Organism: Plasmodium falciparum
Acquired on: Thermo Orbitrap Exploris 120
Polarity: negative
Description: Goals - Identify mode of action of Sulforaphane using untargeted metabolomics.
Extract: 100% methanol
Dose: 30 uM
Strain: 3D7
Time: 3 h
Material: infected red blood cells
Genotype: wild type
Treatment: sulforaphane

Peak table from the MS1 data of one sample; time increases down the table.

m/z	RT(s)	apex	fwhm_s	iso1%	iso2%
231.060	722	1.9e5	5	-	-
303.934	722	1.0e5	5	-	-
370.872	722	6.5e4	5	-	-
194.906	723	7.1e5	6	-	-
116.928	723	4.1e5	6	-	-
219.062	723	3.8e5	5	-	-
103.004	723	3.2e5	26	-	-
224.916	723	2.9e5	5	-	-
140.919	723	2.2e5	17	-	-
142.917	723	2.0e5	17	-	-
264.908	723	1.8e5	5	-	-
259.971	723	1.0e5	6	-	-
467.158	723	8.4e4	4	-	-
408.108	723	7.7e4	14	-	-
223.994	723	7.4e4	8	-	-
388.027	723	6.9e4	16	-	-
272.883	723	6.8e4	7	-	-
428.019	723	6.6e4	9	-	-
549.306	724	3.3e5	6	27	-
246.073	724	2.1e5	5	-	-
112.040	724	1.4e5	25	-	-
379.929	724	9.1e4	4	-	-
237.989	724	6.7e4	8	-	-
175.025	724	6.6e4	6	-	-
477.906	724	6.4e4	5	-	-
228.062	724	6.3e4	6	-	-
357.948	724	6.3e4	5	-	-
191.020	725	3.4e5	6	-	-
176.896	725	6.6e4	4	-	-
254.913	726	3.0e5	12	-	-
170.997	726	1.8e5	10	-	-
222.765	726	1.3e5	8	-	-
167.851	726	1.3e5	23	-	-
469.196	726	9.6e4	12	-	-
224.763	726	9.1e4	9	-	-
483.211	726	7.9e4	13	-	-
220.767	726	7.7e4	8	-	-
171.848	726	7.2e4	21	-	-
326.989	726	7.1e4	5	-	-
389.177	727	5.7e5	10	18	-
356.999	727	4.6e5	8	-	-
356.861	727	6.9e4	11	-	-
694.757	727	6.3e4	8	-	-
604.793	727	9.5e4	8	-	-
582.812	727	8.3e4	6	-	-
194.937	727	7.5e4	6	-	-
510.859	728	5.5e5	8	-	-
334.880	728	2.1e5	8	-	-
512.823	728	2.1e5	6	-	-
668.816	728	1.5e5	6	-	-
96.960	728	1.5e5	7	-	-
593.802	728	1.2e5	6	-	-
534.805	728	1.2e5	8	-	-
296.895	728	1.1e5	11	-	-
860.726	728	1.1e5	6	-	-
773.741	728	1.0e5	9	-	-
822.729	728	9.3e4	10	-	-
265.148	728	8.9e4	12	-	-
980.685	728	8.8e4	6	-	-
958.701	728	8.5e4	6	-	-
610.800	728	8.3e4	6	-	-
800.748	728	8.1e4	8	-	-
969.694	728	7.7e4	6	-	-
371.157	728	7.7e4	9	-	-
632.782	728	7.2e4	6	-	-
93.020	728	6.5e4	40	-	-
886.751	728	6.4e4	6	-	-
390.900	729	5.2e5	6	-	-
728.795	729	4.9e5	8	-	-
174.947	729	4.2e5	15	-	-
739.786	729	3.5e5	7	-	-
366.045	729	3.0e5	14	-	-
403.192	729	2.5e5	10	-	-
608.836	729	2.2e5	6	-	-
158.925	729	2.0e5	7	-	-
414.846	729	1.9e5	6	-	-
196.951	729	1.8e5	9	-	-
826.772	729	1.7e5	6	-	-
178.940	729	1.2e5	7	-	-
777.784	729	1.2e5	7	-	-
236.903	729	1.2e5	10	-	-
514.333	729	1.1e5	11	-	-
680.789	729	1.1e5	6	-	-
691.780	729	1.0e5	6	-	-
849.735	729	1.0e5	6	-	-
488.877	729	9.5e4	6	-	-
811.738	729	9.5e4	8	-	-
706.814	729	9.0e4	5	-	-
789.756	729	8.6e4	5	-	-
762.750	729	8.5e4	7	-	-
924.750	729	8.1e4	5	-	-
654.764	729	7.2e4	9	-	-
662.989	729	6.8e4	9	-	-
454.839	729	6.4e4	9	-	-
414.887	729	6.3e4	8	-	-
436.828	729	6.2e4	6	-	-
750.777	730	6.7e5	8	-	-
641.809	730	4.3e5	8	12	-
848.754	730	4.0e5	8	-	-
592.821	730	3.9e5	8	-	-
690.798	730	3.6e5	7	-	-
679.807	730	3.4e5	6	-	-
581.830	730	2.7e5	9	-	-
799.766	730	2.3e5	8	-	-
946.731	730	2.0e5	6	-	-
702.770	730	1.5e5	7	-	-
642.791	730	1.5e5	7	-	-
897.742	730	1.3e5	6	-	-
619.827	730	1.2e5	6	-	-
775.475	730	1.2e5	13	-	-
920.706	730	1.1e5	5	-	-
837.763	730	1.0e5	7	-	-
751.760	730	9.3e4	6	-	-
717.804	730	9.3e4	6	-	-
713.762	730	8.9e4	7	-	-
1017.701	730	8.4e4	6	-	-
631.800	730	8.2e4	6	-	-
909.714	730	7.8e4	5	-	-
1006.711	730	7.8e4	5	-	-
788.775	731	2.6e5	6	-	-
810.757	731	2.2e5	8	-	-
387.010	731	1.6e5	8	-	-
979.704	731	1.6e5	7	-	-
908.733	731	1.3e5	8	-	-
1028.693	731	1.1e5	5	-	-
653.782	731	1.1e5	8	-	-
294.928	731	8.9e4	7	-	-
935.740	731	8.8e4	5	-	-
740.768	731	8.3e4	6	-	-
931.696	731	7.7e4	7	-	-
871.717	731	7.7e4	8	-	-
555.805	731	6.9e4	7	-	-
772.759	732	5.7e5	9	-	-
505.989	732	5.2e5	13	11	-
289.033	732	4.4e5	12	-	-
870.736	732	4.1e5	8	-	-
701.789	732	3.3e5	8	16	-
712.780	732	3.0e5	9	-	-
761.768	732	2.7e5	8	-	-
968.713	732	2.7e5	7	-	-
859.745	732	2.6e5	7	-	-
821.748	732	2.4e5	6	-	-
919.725	732	1.6e5	8	-	-
957.722	732	1.4e5	5	-	-
318.877	732	1.2e5	14	-	-
942.688	732	1.0e5	5	-	-
893.699	732	9.7e4	8	-	-
882.710	732	9.6e4	9	-	-
1039.684	732	8.7e4	6	-	-
168.991	732	8.5e4	7	-	-
664.773	732	8.3e4	8	-	-
833.720	732	7.4e4	9	-	-
603.812	733	4.1e5	9	-	-
892.718	733	3.2e5	6	-	-
663.791	733	3.2e5	8	-	-
543.832	733	2.7e5	8	-	-
98.974	733	2.3e5	11	-	-
178.884	733	2.2e5	10	-	-
881.727	733	1.9e5	6	-	-
990.695	733	1.9e5	8	-	-
832.739	733	1.7e5	6	-	-
843.730	733	1.7e5	6	-	-
930.716	733	1.5e5	5	-	-
952.697	733	1.2e5	7	-	-
784.732	733	9.2e4	10	-	-
910.723	733	8.8e4	5	-	-
624.790	733	6.8e4	7	-	-
844.711	733	6.7e4	8	-	-
575.801	733	6.5e4	11	-	-
696.764	734	5.6e5	7	-	-
197.895	734	5.4e5	5	-	-
614.803	734	4.0e5	7	-	-
794.741	734	3.8e5	6	-	-
565.814	734	3.6e5	7	-	-
625.794	734	2.7e5	7	-	-
723.770	734	2.6e5	7	-	-
194.900	734	2.1e5	4	-	-
734.762	734	2.1e5	6	-	-
745.753	734	2.1e5	6	-	-
914.700	734	1.8e5	6	-	-
783.750	734	1.7e5	6	-	-
805.732	734	1.6e5	6	-	-
505.835	734	1.5e5	6	-	-
941.706	734	1.4e5	6	-	-
963.689	734	1.2e5	6	-	-
925.692	734	1.1e5	5	-	-
974.679	734	8.9e4	5	-	-
467.035	734	8.3e4	20	-	-
260.125	734	8.3e4	10	-	-
494.844	734	7.8e4	10	-	-
991.676	734	7.7e4	7	-	-
735.743	734	7.6e4	7	-	-
855.703	734	6.8e4	8	-	-
635.780	734	6.7e4	5	-	-
795.723	734	6.5e4	9	-	-
516.826	735	3.4e5	6	-	-
467.837	735	3.1e5	5	-	-
816.723	735	3.0e5	5	-	-
587.796	735	2.6e5	5	-	-
636.785	735	2.4e5	5	-	-
685.773	735	2.0e5	6	-	-
707.755	735	1.8e5	5	-	-
936.682	735	1.7e5	5	-	-
756.745	735	1.5e5	5	-	-
854.721	735	1.5e5	5	-	-
903.709	735	1.5e5	4	-	-
767.734	735	1.5e5	5	-	-
242.991	735	1.4e5	4	-	-
876.704	735	1.3e5	4	-	-
865.711	735	1.2e5	5	-	-
1001.685	735	1.2e5	6	-	-
827.714	735	1.1e5	5	-	-
887.694	735	1.1e5	5	-	-
346.125	735	9.5e4	12	-	-
985.671	735	7.7e4	6	-	-
1034.658	735	7.6e4	4	-	-
598.787	736	6.9e5	7	-	-
358.869	736	5.4e5	9	-	-
718.746	736	4.5e5	5	-	-
527.817	736	3.0e5	6	-	-
538.808	736	2.8e5	5	-	-
647.776	736	2.4e5	5	-	-
838.705	736	2.2e5	5	-	-
658.767	736	2.1e5	5	-	-
180.952	736	1.9e5	12	-	-
609.778	736	1.8e5	5	-	-
220.900	736	1.5e5	14	-	-
729.737	736	1.4e5	5	-	-
778.726	736	1.2e5	4	-	-
340.859	736	1.2e5	8	-	-
958.664	736	8.6e4	4	-	-
849.696	736	8.2e4	4	-	-
789.717	736	8.2e4	4	-	-
500.810	737	7.0e5	6	-	-
522.792	737	6.5e5	6	-	-
620.769	737	6.3e5	5	-	-
380.851	737	5.3e5	8	-	-
642.751	737	3.9e5	5	-	-
740.728	737	3.1e5	5	-	-
549.799	737	2.9e5	5	-	-
489.819	737	2.7e5	5	-	-
582.772	737	2.3e5	5	-	-
762.710	737	2.0e5	5	-	-
669.758	737	2.0e5	5	-	-
440.831	737	2.0e5	5	-	-
511.801	737	1.9e5	5	-	-
560.787	737	1.8e5	11	-	-
571.781	737	1.8e5	5	-	-
680.749	737	1.6e5	5	-	-
631.760	737	1.5e5	5	-	-
691.739	737	1.4e5	5	-	-
860.688	737	1.4e5	5	-	-
239.016	737	1.3e5	8	-	-
702.731	737	1.2e5	4	-	-
429.840	737	1.0e5	5	-	-
527.971	737	7.3e4	17	-	-
203.056	737	6.9e4	7	-	-
402.833	738	7.0e5	7	-	-
544.774	738	6.6e5	5	-	-
300.885	738	5.6e5	9	-	-
103.004	738	3.0e5	11	-	-
664.733	738	2.9e5	5	-	-
462.813	738	2.3e5	5	-	-
451.822	738	2.2e5	5	-	-
413.824	738	2.2e5	6	-	-
473.804	738	2.1e5	5	-	-
686.715	738	2.1e5	5	-	-
533.783	738	2.1e5	5	-	-
484.795	738	2.1e5	5	-	-
531.255	738	1.9e5	5	-	-
784.693	738	1.9e5	5	-	-
331.863	738	1.6e5	6	-	-
593.762	738	1.6e5	5	-	-
555.765	738	1.6e5	5	-	-
495.785	738	1.5e5	5	-	-
604.753	738	1.5e5	4	-	-
533.253	738	1.4e5	5	-	-
615.744	738	1.4e5	5	-	-
391.842	738	1.4e5	5	-	-
653.742	738	1.3e5	5	-	-
675.724	738	1.3e5	4	-	-
626.735	738	1.1e5	4	-	-
828.657	738	1.0e5	5	-	-
735.707	738	9.5e4	8	-	-
806.677	738	9.3e4	7	-	-
183.939	738	6.3e4	12	-	-
424.815	738	5.1e5	6	-	-
342.854	738	2.9e5	6	-	-
566.756	738	2.7e5	5	-	-
362.850	738	2.0e5	5	-	-
366.856	738	2.0e5	8	-	-
435.806	738	1.7e5	5	-	-
477.797	738	1.5e5	5	-	-
395.836	738	1.4e5	5	-	-
672.720	738	1.2e5	5	-	-
373.841	738	1.1e5	6	-	-
537.777	738	9.3e4	4	-	-
795.685	738	9.3e4	7	-	-
324.865	738	9.0e4	7	-	-
577.747	738	8.7e4	4	-	-
817.667	738	7.1e4	5	-	-
406.849	739	4.7e5	8	-	-
508.797	739	3.6e5	7	-	-
340.877	739	3.3e5	9	-	-
388.838	739	3.2e5	5	-	-
355.852	739	2.7e5	5	-	-
530.779	739	2.6e5	5	-	-
406.827	739	2.5e5	5	-	-
417.818	739	2.1e5	6	-	-
344.862	739	2.0e5	6	-	-
198.936	739	2.0e5	16	-	-
742.069	739	1.9e5	15	29	-
470.800	739	1.5e5	5	-	-
708.697	739	1.4e5	4	-	-
512.791	739	1.3e5	5	-	-
488.788	739	1.2e5	4	-	-
459.809	739	1.2e5	5	-	-
548.768	739	1.1e5	4	-	-
606.749	739	1.1e5	5	-	-
594.753	739	9.7e4	5	-	-
326.873	739	9.2e4	8	-	-
749.706	739	8.6e4	5	-	-
501.801	739	8.6e4	5	-	-
559.758	739	8.5e4	4	-	-
767.694	739	7.8e4	4	-	-
534.774	739	7.4e4	5	-	-
587.755	739	7.1e4	4	-	-
552.761	739	7.0e4	4	-	-
519.788	739	6.5e4	5	-	-
472.821	740	4.4e5	8	-	-
370.850	740	3.1e5	6	-	-
337.864	740	2.9e5	6	-	-
494.803	740	2.6e5	7	-	-
452.812	740	2.4e5	5	-	-
399.830	740	2.3e5	6	-	-
636.744	740	1.7e5	5	-	-
554.782	740	1.6e5	5	-	-
713.474	740	1.6e5	9	50	-
441.821	740	1.6e5	5	45	-
238.929	740	1.5e5	19	-	-
125.900	740	1.4e5	35	-	-
463.802	740	1.2e5	5	-	-
572.770	740	1.2e5	5	-	-
419.826	740	1.2e5	5	-	-
731.717	740	1.2e5	4	-	-
154.062	740	1.1e5	15	-	-
583.761	740	1.0e5	4	-	-
605.744	740	9.9e4	5	-	-
622.750	740	9.5e4	5	-	-
764.690	740	8.9e4	5	-	-
671.738	740	7.2e4	5	-	-
516.785	740	6.7e4	5	-	-
381.841	741	3.0e5	7	-	-
600.767	741	2.8e5	7	-	-
536.794	741	2.2e5	6	-	-
401.837	741	1.6e5	6	-	-
423.832	741	1.5e5	6	-	-
742.709	741	1.4e5	5	-	-
724.717	741	1.3e5	7	-	-
570.773	741	1.2e5	8	-	-
578.786	741	1.1e5	6	-	-
565.774	741	1.0e5	4	-	-
512.814	741	9.3e4	9	-	-
308.885	741	8.2e4	5	-	-
760.697	741	7.9e4	4	-	-
166.996	741	6.6e4	6	-	-
399.250	741	6.5e4	16	-	-
892.637	741	6.5e4	5	-	-
304.901	742	4.2e5	16	-	-
352.862	742	3.6e5	9	-	-
330.880	742	3.5e5	14	-	-
319.876	742	3.5e5	7	-	-
706.732	742	2.8e5	6	-	-
518.806	742	2.8e5	6	-	-
372.858	742	2.3e5	6	-	-
434.823	742	2.1e5	5	-	-
695.741	742	1.5e5	5	-	-
728.714	742	1.4e5	7	-	-
713.727	742	1.4e5	9	-	-
447.835	742	1.3e5	7	-	-
741.497	742	1.3e5	13	-	-
684.750	742	1.1e5	7	-	-
309.506	742	9.9e4	15	-	-
781.696	742	9.0e4	4	-	-
483.812	742	8.9e4	5	-	-
476.815	742	8.7e4	6	-	-
489.827	742	8.4e4	6	-	-
465.823	742	7.7e4	7	-	-
611.758	742	7.4e4	4	-	-
759.714	742	7.3e4	5	-	-
653.750	742	7.3e4	4	-	-
870.655	742	6.4e4	4	-	-
799.685	742	6.3e4	5	-	-
458.826	743	5.2e5	9	-	-
405.844	743	4.6e5	8	-	-
500.818	743	3.1e5	8	-	-
677.752	743	2.3e5	7	-	-
593.770	743	2.1e5	7	-	-
606.782	743	1.4e5	11	-	-
752.716	743	1.2e5	8	-	-
